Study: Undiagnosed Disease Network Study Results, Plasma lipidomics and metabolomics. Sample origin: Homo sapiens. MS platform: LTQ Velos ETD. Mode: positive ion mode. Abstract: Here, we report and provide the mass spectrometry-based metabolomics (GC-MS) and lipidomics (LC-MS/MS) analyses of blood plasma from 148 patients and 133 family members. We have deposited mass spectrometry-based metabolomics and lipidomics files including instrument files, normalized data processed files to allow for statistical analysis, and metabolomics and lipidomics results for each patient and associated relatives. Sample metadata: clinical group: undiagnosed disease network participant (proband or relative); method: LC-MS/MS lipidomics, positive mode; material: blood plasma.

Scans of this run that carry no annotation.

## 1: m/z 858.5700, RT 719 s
840.823 [31.0]
839.901 [38.4]
827.547 [17.8]
811.705 [14.4]
802.395 [93.9]
800.662 [18.3]
795.224 [19.2]
773.208 [100.0]
761.243 [43.9]
760.338 [34.6]

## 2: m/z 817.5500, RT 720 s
800.545 [4.2]
688.241 [12.5]
632.195 [89.6]
576.157 [100.0]
219.095 [8.9]

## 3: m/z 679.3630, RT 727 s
663.504 [13.2]
662.486 [43.4]
661.407 [24.4]
622.269 [17.8]
621.210 [100.0]
619.548 [7.6]
594.829 [6.8]
593.733 [6.2]
500.466 [10.3]
262.262 [8.7]

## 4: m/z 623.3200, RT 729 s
623.317 [100.0]
435.160 [10.9]
434.158 [72.4]
433.155 [48.6]
378.095 [7.5]
377.092 [8.2]
295.110 [4.2]
244.998 [8.1]
148.120 [4.1]
147.117 [8.1]

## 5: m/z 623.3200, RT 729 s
567.231 [15.0]
566.218 [42.4]
510.179 [24.2]
454.126 [9.5]
435.117 [16.9]
434.134 [100.0]
433.163 [67.0]
378.085 [10.2]
377.071 [10.8]
352.163 [7.7]

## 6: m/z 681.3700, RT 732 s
672.984 [5.3]
663.620 [8.8]
622.278 [100.0]
621.339 [26.2]
518.417 [6.8]
501.403 [7.9]
500.578 [17.8]
498.979 [5.7]
263.217 [4.1]
262.303 [23.0]

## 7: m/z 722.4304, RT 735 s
722.426 [100.0]
705.486 [83.6]
704.220 [13.9]
659.198 [12.9]
637.395 [14.8]
624.411 [7.7]
621.402 [8.3]
611.786 [6.8]
471.080 [9.4]
387.324 [7.6]

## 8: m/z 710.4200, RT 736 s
693.585 [20.0]
692.737 [52.5]
683.380 [33.9]
650.354 [18.7]
625.328 [75.3]
623.374 [100.0]
622.402 [41.7]
621.263 [64.9]
577.440 [16.2]
454.333 [39.8]

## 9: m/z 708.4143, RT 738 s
699.241 [5.6]
691.117 [10.1]
656.842 [4.2]
648.825 [7.2]
647.819 [6.0]
624.357 [4.2]
623.316 [12.8]
622.278 [6.2]
621.310 [100.0]

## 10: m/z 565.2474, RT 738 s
509.136 [100.0]
453.091 [6.0]
335.156 [18.1]
279.097 [5.0]
271.161 [10.7]
215.135 [4.6]

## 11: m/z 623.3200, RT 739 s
623.317 [100.0]
435.160 [10.7]
434.158 [44.2]
433.154 [28.7]
378.095 [4.6]
377.092 [4.4]
321.028 [2.3]
244.997 [5.7]
148.120 [3.2]
147.117 [5.7]

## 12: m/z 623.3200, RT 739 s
567.177 [100.0]
566.247 [39.3]
511.143 [37.9]
510.172 [24.1]
434.091 [35.8]
433.102 [22.2]
337.198 [8.6]
336.219 [13.0]
335.139 [8.1]
272.155 [9.2]

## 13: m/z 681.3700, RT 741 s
502.788 [4.2]
445.121 [4.5]
386.758 [4.8]
347.229 [4.6]
294.064 [4.6]
280.263 [13.0]
263.257 [27.1]
262.254 [100.0]
250.253 [11.5]
121.072 [4.6]

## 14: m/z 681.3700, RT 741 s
663.399 [20.6]
622.393 [28.1]
621.374 [25.6]
519.553 [25.0]
518.494 [35.6]
502.562 [14.2]
501.510 [32.6]
500.516 [100.0]
263.238 [15.5]
262.212 [98.1]

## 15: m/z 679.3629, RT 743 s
662.423 [100.0]
661.659 [33.2]
660.866 [28.6]
621.437 [22.2]
620.402 [7.4]
619.602 [28.4]
594.237 [21.2]
591.561 [11.9]
535.269 [9.6]
342.996 [6.8]

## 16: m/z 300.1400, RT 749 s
284.263 [8.5]
283.267 [100.0]
282.277 [68.8]
258.149 [7.6]
256.272 [7.6]
242.190 [9.3]
215.074 [13.0]
174.121 [13.1]
171.036 [10.8]
168.182 [10.6]

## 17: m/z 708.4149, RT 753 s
691.437 [74.7]
690.449 [61.8]
689.576 [25.7]
650.632 [19.9]
649.181 [25.0]
648.147 [21.6]
645.086 [24.4]
623.211 [100.0]
622.255 [36.7]
621.344 [89.7]

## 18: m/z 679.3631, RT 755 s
662.446 [100.0]
661.354 [43.8]
623.275 [11.9]
621.420 [28.0]
619.091 [23.0]
615.999 [20.6]
594.045 [10.8]
471.092 [8.1]
433.332 [9.9]
265.288 [8.1]

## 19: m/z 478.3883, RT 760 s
461.267 [64.9]
460.296 [100.0]
420.264 [17.2]
419.184 [12.3]
418.167 [26.6]
393.936 [10.0]
392.969 [15.4]
391.298 [19.7]
357.195 [11.5]
343.076 [15.4]

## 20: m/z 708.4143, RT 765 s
691.497 [99.3]
690.628 [89.3]
689.676 [49.3]
649.316 [54.1]
648.177 [46.6]
624.074 [39.1]
623.241 [91.7]
622.510 [100.0]
621.389 [76.8]
437.223 [39.2]

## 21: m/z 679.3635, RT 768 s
662.439 [100.0]
661.468 [39.0]
660.789 [6.8]
635.113 [5.7]
623.707 [4.7]
621.512 [11.0]
619.548 [11.2]
618.834 [14.0]
594.172 [14.1]
567.012 [6.0]

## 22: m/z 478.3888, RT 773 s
461.347 [48.3]
460.300 [100.0]
419.239 [15.3]
418.451 [8.7]
405.329 [10.7]
393.034 [20.7]
391.265 [28.2]
349.213 [14.0]
297.258 [12.3]
269.147 [8.9]

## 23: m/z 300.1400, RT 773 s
283.271 [100.0]
282.282 [53.7]
263.917 [16.4]
258.131 [14.4]
254.307 [22.7]
241.086 [14.3]
240.262 [32.2]
236.799 [15.3]
167.883 [15.9]
165.162 [16.5]

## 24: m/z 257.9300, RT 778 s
241.124 [91.5]
240.088 [100.0]
238.880 [36.3]
230.248 [23.4]
223.173 [17.3]
214.965 [25.2]
213.213 [16.3]
198.168 [43.8]
187.091 [20.3]
173.116 [22.1]

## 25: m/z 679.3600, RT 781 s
662.374 [100.0]
661.385 [49.7]
660.601 [10.5]
621.526 [6.9]
620.698 [17.2]
619.336 [23.7]
605.426 [6.4]
594.238 [13.0]
561.205 [6.6]
357.083 [6.3]

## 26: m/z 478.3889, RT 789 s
461.314 [73.4]
460.232 [100.0]
420.461 [21.4]
419.196 [51.5]
418.188 [16.4]
393.068 [17.6]
391.152 [26.6]
358.162 [14.0]
349.171 [17.7]
347.099 [16.5]

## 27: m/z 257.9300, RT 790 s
241.123 [100.0]
239.124 [18.5]
226.280 [20.3]
223.967 [14.0]
217.020 [19.6]
215.042 [42.0]
198.097 [24.1]
194.148 [20.1]
112.040 [13.8]
59.046 [17.0]

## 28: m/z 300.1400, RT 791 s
283.156 [57.4]
282.202 [100.0]
266.334 [11.7]
255.068 [12.1]
243.244 [9.9]
239.870 [14.6]
212.019 [10.8]
183.232 [14.5]
166.946 [15.5]
108.979 [10.9]

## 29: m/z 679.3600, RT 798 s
662.394 [100.0]
661.331 [88.8]
634.893 [9.9]
623.435 [13.6]
621.450 [18.9]
620.778 [14.4]
619.226 [25.7]
593.907 [18.5]
536.326 [10.8]
291.314 [10.7]

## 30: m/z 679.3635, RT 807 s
662.454 [100.0]
661.377 [66.6]
652.751 [6.1]
621.322 [14.4]
620.466 [10.3]
619.432 [23.3]
594.883 [8.8]
581.313 [7.8]
567.034 [5.7]
521.245 [7.5]

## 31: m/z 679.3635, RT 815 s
662.535 [100.0]
661.620 [43.6]
660.888 [12.6]
649.258 [6.4]
643.283 [6.4]
623.630 [5.1]
619.367 [17.3]
617.507 [6.1]
594.204 [13.8]
184.136 [11.2]

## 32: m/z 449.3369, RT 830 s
440.244 [28.1]
433.265 [10.3]
432.337 [15.2]
431.278 [100.0]
413.334 [15.8]
403.418 [14.7]
391.323 [10.4]
389.292 [13.4]
365.160 [11.8]
319.327 [9.2]

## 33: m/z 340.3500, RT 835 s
323.247 [100.0]
322.294 [15.6]
305.263 [51.4]
304.272 [7.5]
303.252 [4.0]

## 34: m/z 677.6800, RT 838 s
659.417 [7.3]
340.293 [47.3]
339.307 [100.0]
338.312 [55.7]
322.333 [4.7]
183.984 [13.1]

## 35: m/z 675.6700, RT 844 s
186.078 [13.7]
185.077 [29.7]
184.074 [100.0]

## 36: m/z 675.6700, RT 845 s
657.460 [17.8]
338.276 [23.8]
185.992 [16.4]
185.002 [39.5]
183.995 [100.0]

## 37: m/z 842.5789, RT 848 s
824.571 [100.0]
808.371 [32.9]
798.254 [37.9]
796.665 [45.6]
783.594 [41.0]
782.526 [37.9]
757.209 [91.0]
633.759 [26.0]
591.362 [28.6]
324.248 [30.0]

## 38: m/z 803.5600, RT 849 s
221.181 [17.9]
220.178 [78.9]
219.174 [100.0]
203.143 [4.2]
184.073 [11.6]

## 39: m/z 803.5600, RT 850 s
786.518 [31.3]
785.700 [15.4]
730.403 [8.2]
413.302 [4.3]
221.161 [18.0]
220.162 [77.1]
219.168 [100.0]
204.101 [4.6]
203.127 [8.0]

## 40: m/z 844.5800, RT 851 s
827.498 [32.9]
826.329 [94.6]
788.440 [66.7]
785.577 [81.2]
782.191 [36.5]
759.886 [38.7]
759.133 [79.3]
520.478 [50.1]
502.516 [100.0]
184.118 [39.3]

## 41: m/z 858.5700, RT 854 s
840.609 [68.3]
822.545 [22.8]
815.659 [18.7]
798.323 [28.2]
774.206 [21.5]
773.335 [39.3]
722.017 [18.2]
673.551 [100.0]
640.275 [33.4]
521.117 [16.4]

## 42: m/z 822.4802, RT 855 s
822.488 [100.0]
766.440 [32.2]
604.333 [7.0]
548.273 [10.4]
386.177 [1.9]
386.138 [1.4]
330.106 [5.5]
184.073 [7.3]

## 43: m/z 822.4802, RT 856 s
804.502 [19.9]
803.811 [4.2]
766.388 [100.0]
763.520 [5.1]
737.327 [7.6]
604.255 [45.5]
548.235 [7.4]
386.197 [4.6]

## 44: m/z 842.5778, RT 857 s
824.836 [18.6]
799.794 [19.4]
793.244 [29.1]
786.485 [18.0]
757.628 [100.0]
752.413 [19.1]
737.272 [15.5]
669.772 [25.1]
659.460 [16.4]
552.732 [25.9]

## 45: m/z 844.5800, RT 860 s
826.917 [75.2]
826.207 [64.3]
808.560 [26.5]
785.523 [71.3]
772.632 [26.9]
759.420 [100.0]
520.440 [54.2]
506.793 [31.9]
502.469 [79.0]
264.125 [56.4]

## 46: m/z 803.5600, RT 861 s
413.266 [16.0]
336.330 [4.0]
221.182 [11.5]
220.178 [49.0]
219.174 [62.6]
185.077 [11.6]
184.073 [100.0]

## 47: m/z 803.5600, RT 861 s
786.498 [35.6]
785.381 [18.4]
784.437 [5.6]
729.946 [8.6]
413.215 [29.8]
221.116 [17.9]
220.130 [64.1]
219.105 [100.0]
203.129 [8.2]
184.065 [5.5]

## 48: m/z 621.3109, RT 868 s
621.302 [100.0]
565.247 [12.2]
509.186 [90.3]
453.123 [39.2]
433.154 [29.8]
335.177 [33.9]
279.115 [45.5]
271.206 [53.0]
223.052 [34.3]
215.143 [27.8]

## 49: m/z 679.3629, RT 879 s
662.463 [100.0]
661.439 [73.7]
623.291 [16.5]
621.193 [18.4]
619.297 [16.0]
594.890 [12.4]
593.939 [17.2]
565.034 [7.3]
519.542 [7.8]
352.993 [8.1]

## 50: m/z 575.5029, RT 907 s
575.495 [53.0]
501.477 [27.1]
319.220 [100.0]
263.188 [92.6]
245.216 [22.2]
239.119 [55.2]
221.083 [14.2]
175.090 [15.0]
163.034 [24.9]
161.136 [13.9]

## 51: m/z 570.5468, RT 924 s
553.404 [17.7]
496.446 [18.6]
371.143 [6.2]
328.336 [15.5]
272.205 [100.0]
271.224 [7.3]
254.205 [23.1]
225.082 [46.3]
149.086 [5.9]
135.018 [9.8]

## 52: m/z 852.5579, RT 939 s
610.429 [9.9]
592.447 [49.2]
570.479 [42.9]
282.926 [100.0]

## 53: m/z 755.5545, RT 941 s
570.548 [30.1]
185.077 [11.7]
184.074 [100.0]

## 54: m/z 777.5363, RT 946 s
691.518 [28.9]
690.431 [18.9]
680.559 [11.8]
679.490 [25.3]
593.463 [9.4]
592.526 [9.1]
571.510 [25.7]
570.515 [21.0]
207.913 [48.9]
183.949 [100.0]

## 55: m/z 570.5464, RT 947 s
514.354 [14.9]
496.517 [13.4]
328.299 [15.5]
272.239 [100.0]
254.251 [22.0]
225.132 [48.7]
207.123 [5.1]
149.047 [5.3]
137.088 [4.6]
135.039 [10.2]

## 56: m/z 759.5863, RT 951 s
742.623 [20.1]
741.696 [25.3]
700.536 [100.0]
574.558 [31.4]
572.445 [18.4]
570.502 [23.4]
505.139 [16.0]
503.988 [33.7]
502.933 [23.1]
183.952 [66.7]

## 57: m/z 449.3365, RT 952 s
404.128 [73.4]
337.237 [100.0]
277.734 [71.6]
262.196 [77.9]
238.767 [71.8]
205.976 [79.3]
203.010 [73.8]
171.917 [84.0]
131.035 [75.8]
96.909 [71.1]

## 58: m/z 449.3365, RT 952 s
440.461 [44.8]
432.266 [18.0]
431.295 [100.0]
422.251 [8.6]
413.324 [13.7]
407.346 [17.6]
389.110 [23.8]
337.256 [7.5]
291.181 [7.0]
290.294 [16.9]

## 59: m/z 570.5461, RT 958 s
496.432 [12.8]
328.245 [18.5]
272.240 [100.0]
271.258 [7.3]
254.238 [21.4]
225.145 [45.7]
149.028 [6.1]
136.998 [5.3]
134.978 [12.6]
123.104 [6.0]

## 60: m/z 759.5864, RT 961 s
654.426 [10.9]
524.313 [12.8]
502.327 [15.5]
492.473 [8.3]
474.473 [11.1]
465.538 [8.2]
281.044 [8.4]
185.078 [8.4]
184.074 [100.0]
125.000 [7.7]
